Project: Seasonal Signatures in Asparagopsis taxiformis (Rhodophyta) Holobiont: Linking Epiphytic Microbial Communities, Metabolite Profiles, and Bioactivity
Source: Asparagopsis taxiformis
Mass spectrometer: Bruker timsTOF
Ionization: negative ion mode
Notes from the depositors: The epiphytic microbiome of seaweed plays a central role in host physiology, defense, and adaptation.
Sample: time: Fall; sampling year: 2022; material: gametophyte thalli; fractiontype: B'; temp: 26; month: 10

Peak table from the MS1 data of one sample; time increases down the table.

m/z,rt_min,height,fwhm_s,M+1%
760.512,11.15,2.6e3,30,-
144.965,11.15,2.5e3,34,-
962.428,11.15,1.3e3,16,-
888.498,11.18,4.4e3,23,55
902.514,11.18,4.4e3,28,60
343.020,11.18,2.7e3,7,-
841.605,11.18,2.1e3,17,-
359.015,11.18,2.1e3,6,-
409.405,11.20,2.9e3,23,-
131.945,11.20,2.6e3,97,-
353.343,11.20,2.1e3,10,-
960.428,11.20,2.1e3,19,-
824.647,11.20,1.3e3,34,-
833.678,11.22,2.6e3,98,-
459.348,11.22,2.6e3,8,-
827.588,11.22,1.8e3,16,-
736.289,11.22,1.7e3,6,-
102.932,11.22,1.5e3,16,-
351.203,11.25,4.5e3,127,-
478.293,11.25,2.7e3,10,-
411.170,11.25,2.2e3,104,-
320.999,11.31,2.4e3,11,-
708.251,11.31,2.2e3,7,-
666.302,11.34,3.4e3,10,-
536.295,11.34,3.4e3,10,-
345.016,11.34,2.7e3,11,-
456.270,11.34,2.7e3,9,-
601.433,11.34,2.0e3,7,-
605.479,11.34,1.5e3,9,-
236.106,11.34,1.2e3,15,-
298.239,11.37,2.7e3,7,-
703.302,11.37,1.6e3,7,-
316.779,11.37,1.4e3,7,-
591.463,11.40,2.1e3,17,-
351.009,11.40,2.1e3,10,-
491.375,11.42,2.5e3,11,-
505.389,11.42,2.5e3,6,-
325.010,11.42,1.6e3,11,-
197.902,11.44,1.9e3,44,-
674.288,11.47,3.7e3,13,-
